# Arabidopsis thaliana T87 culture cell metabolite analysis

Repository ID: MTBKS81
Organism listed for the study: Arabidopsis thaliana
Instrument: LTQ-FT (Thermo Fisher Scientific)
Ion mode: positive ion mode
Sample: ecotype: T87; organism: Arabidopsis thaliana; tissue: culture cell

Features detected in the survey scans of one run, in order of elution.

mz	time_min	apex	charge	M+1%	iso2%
905.505	34.28	3.8e4	-	-	-
987.683	34.30	4.9e4	-	-	-
1143.370	34.30	2.1e4	-	-	-
987.730	34.31	3.2e4	-	-	-
869.121	34.31	3.1e4	-	-	-
252.217	34.31	2.1e4	-	-	-
1034.527	34.38	3.1e4	-	-	-
271.188	34.38	2.8e4	-	-	-
907.383	34.39	4.6e4	-	-	-
987.639	34.39	3.0e4	-	-	-
989.957	34.42	3.2e4	-	-	-
1143.426	34.42	2.3e4	-	-	-
905.379	34.44	3.1e4	-	-	-
1034.479	34.44	2.0e4	-	-	-
905.837	34.44	1.7e4	-	-	-
905.461	34.47	3.0e4	-	-	-
944.654	34.47	2.6e4	-	-	-
1086.050	34.50	2.4e4	-	-	-
1034.762	34.53	1.8e4	-	-	-
944.741	34.56	3.6e4	-	-	-
987.682	34.56	3.4e4	-	-	-
989.138	34.56	2.6e4	-	-	-
1086.202	34.56	1.5e4	-	-	-
987.776	34.59	3.4e4	-	-	-
987.918	34.59	2.9e4	-	-	-
869.405	34.61	1.6e4	-	-	-
987.457	34.62	2.6e4	-	-	-
1206.779	34.62	1.6e4	-	-	-
991.370	34.64	3.6e4	-	-	-
249.206	34.64	3.3e4	-	-	-
1086.354	34.64	2.4e4	-	-	-
944.613	34.67	2.4e4	-	-	-
945.696	34.67	2.2e4	-	-	-
295.267	34.67	1.5e4	-	-	-
1086.104	34.68	2.6e4	-	-	-
987.643	34.73	4.0e4	-	-	-
944.786	34.73	2.8e4	-	-	-
1034.574	34.76	3.1e4	-	-	-
905.420	34.76	2.4e4	-	-	-
944.656	34.78	3.7e4	-	-	-
987.958	34.78	1.9e4	-	-	-
944.918	34.82	3.0e4	-	-	-
987.686	34.82	2.7e4	-	-	-
905.337	34.85	1.8e4	-	-	-
1143.525	34.85	1.7e4	-	-	-
987.862	34.87	4.0e4	-	-	-
1034.715	34.87	2.7e4	-	-	-
1143.372	34.87	2.0e4	-	-	-
1143.265	34.87	1.3e4	-	-	-
249.206	34.89	3.2e4	-	-	-
1086.402	34.90	1.2e4	-	-	-
988.320	34.92	3.0e4	-	-	-
1034.675	34.92	2.9e4	-	-	-
1086.297	34.93	3.1e4	-	-	-
905.589	34.95	2.8e4	-	-	-
1034.814	34.95	2.8e4	-	-	-
987.731	34.98	2.4e4	-	-	-
987.775	35.01	2.0e4	-	-	-
945.305	35.01	1.4e4	-	-	-
1143.583	35.04	1.1e4	-	-	-
1143.318	35.04	1.1e4	-	-	-
944.569	35.06	1.5e4	-	-	-
944.698	35.07	2.8e4	-	-	-
905.378	35.10	3.2e4	-	-	-
987.685	35.13	2.1e4	-	-	-
1034.575	35.13	1.8e4	-	-	-
1086.503	35.13	1.2e4	-	-	-
271.187	35.15	1.9e4	-	-	-
944.958	35.15	1.6e4	-	-	-
1143.371	35.15	1.5e4	-	-	-
1034.480	35.16	2.6e4	-	-	-
1086.153	35.16	1.2e4	-	-	-
1086.605	35.18	1.4e4	-	-	-
987.593	35.21	4.1e4	-	-	-
1086.454	35.23	1.1e4	-	-	-
1034.716	35.24	1.8e4	-	-	-
988.365	35.24	1.6e4	-	-	-
1086.352	35.26	2.0e4	-	-	-
1143.211	35.26	1.9e4	-	-	-
1035.575	35.26	1.7e4	-	-	-
869.323	35.26	1.7e4	-	-	-
944.784	35.26	1.5e4	-	-	-
987.547	35.27	2.0e4	-	-	-
1034.671	35.29	4.0e4	-	-	-
271.188	35.32	2.4e4	-	-	-
1034.529	35.34	3.4e4	-	-	-
1034.476	35.34	1.5e4	-	-	-
835.929	35.35	3.0e4	-	-	-
944.699	35.38	2.2e4	-	-	-
1088.704	35.38	1.6e4	-	-	-
266.232	35.41	1.5e4	-	-	-
695.250	35.41	1.3e4	-	-	-
1086.403	35.46	2.3e4	-	-	-
252.217	35.46	1.4e4	-	-	-
905.547	35.47	2.4e4	-	-	-
1086.453	35.49	1.9e4	-	-	-
944.741	35.51	1.2e4	-	-	-
271.188	35.54	2.2e4	-	-	-
266.232	35.54	1.7e4	-	-	-
295.267	35.57	1.1e4	-	-	-
987.549	35.60	1.4e4	-	-	-
987.504	35.66	1.2e4	-	-	-
271.188	35.68	2.0e4	-	-	-
1034.525	35.68	1.6e4	-	-	-
1086.504	35.68	1.3e4	-	-	-
252.217	35.69	1.1e4	-	-	-
295.267	35.69	9.9e3	-	-	-
1143.318	35.69	8.5e3	-	-	-
535.197	35.72	9.0e3	-	-	-
1086.202	35.74	2.8e4	-	-	-
1086.254	35.74	1.3e4	3	174	-
905.379	35.76	2.9e4	-	-	-
391.285	35.76	7.5e3	-	-	-
252.217	35.77	2.1e4	-	-	-
1034.719	35.79	2.4e4	-	-	-
944.874	35.79	9.6e3	-	-	-
1086.552	35.80	1.1e4	-	-	-
1206.838	35.82	1.5e4	-	-	-
1035.290	35.83	1.5e4	-	-	-
944.614	35.83	9.1e3	-	-	-
905.421	35.85	2.3e4	-	-	-
1086.952	35.85	1.6e4	-	-	-
1088.905	35.85	1.1e4	-	-	-
266.232	35.87	1.6e4	-	-	-
271.187	35.88	2.2e4	-	-	-
1034.525	35.91	9.1e3	-	-	-
252.217	35.94	1.6e4	-	-	-
295.268	35.94	9.6e3	-	-	-
266.232	35.96	1.7e4	-	-	-
987.504	35.98	1.8e4	-	-	-
1034.622	36.01	1.9e4	-	-	-
295.267	36.01	1.0e4	-	-	-
987.776	36.02	2.1e4	-	-	-
1086.301	36.02	1.2e4	-	-	-
266.232	36.04	1.8e4	-	-	-
294.266	36.05	6.5e3	-	-	-
223.485	36.13	4.7e3	-	-	-
207.159	36.13	3.9e3	-	-	-
1034.665	36.19	3.1e4	-	-	-
1143.427	36.21	1.6e4	-	-	-
1036.814	36.21	1.5e4	-	-	-
266.232	36.24	1.6e4	-	-	-
944.608	36.26	1.5e4	-	-	-
223.488	36.26	4.5e3	-	-	-
295.267	36.27	1.0e4	-	-	-
944.871	36.29	1.7e4	-	-	-
1086.353	36.29	1.3e4	-	-	-
250.209	36.34	6.1e3	-	-	-
223.486	36.37	7.5e3	-	-	-
391.284	36.38	5.3e3	-	-	-
249.206	36.40	3.2e4	-	-	-
987.503	36.40	1.2e4	-	-	-
252.217	36.41	1.8e4	-	-	-
945.523	36.43	2.4e4	-	-	-
1086.252	36.43	7.3e3	-	-	-
1034.577	36.45	1.5e4	-	-	-
687.498	36.48	3.8e3	-	-	-
249.209	36.48	2.9e3	-	-	-
944.658	36.49	1.7e4	-	-	-
207.159	36.49	4.0e3	-	-	-
987.821	36.54	1.5e4	-	-	-
295.267	36.54	1.4e4	-	-	-
223.486	36.57	5.0e3	-	-	-
294.264	36.64	4.9e4	1	18	-
1086.550	36.64	1.3e4	-	-	-
391.284	36.64	8.3e3	-	-	-
249.206	36.70	2.6e4	-	-	-
631.334	36.75	1.6e4	-	-	-
333.184	36.75	6.6e3	-	-	-
1036.861	36.76	8.3e3	-	-	-
487.291	36.76	6.1e3	-	-	-
266.233	36.79	1.1e4	-	-	-
1034.669	36.79	1.1e4	-	-	-
944.655	36.79	9.8e3	-	-	-
333.186	36.79	6.7e3	-	-	-
207.159	36.79	5.7e3	-	-	-
249.206	36.82	2.3e4	-	-	-
295.267	36.84	1.1e4	-	-	-
266.232	36.87	2.1e4	-	-	-
250.209	36.87	4.7e3	-	-	-
733.299	36.89	3.8e3	-	-	-
987.643	36.90	1.3e4	-	-	-
223.487	36.90	6.3e3	-	-	-
944.701	36.95	1.3e4	-	-	-
357.179	36.97	8.2e3	-	-	-
335.196	36.97	6.8e3	-	-	-
380.255	36.98	1.5e4	-	-	-
250.209	36.98	6.1e3	-	-	-
335.197	37.01	6.2e3	-	-	-
295.267	37.05	1.1e4	-	-	-
391.285	37.13	7.1e3	-	-	-
295.267	37.16	1.0e4	-	-	-
447.252	37.17	8.3e3	-	-	-
324.207	37.19	3.6e3	-	-	-
223.487	37.24	5.3e3	-	-	-
207.159	37.25	6.2e3	-	-	-
1406.792	37.25	5.2e3	-	-	-
687.497	37.28	4.1e3	-	-	-
447.251	37.47	3.2e4	-	-	-
295.267	37.47	1.1e4	-	-	-
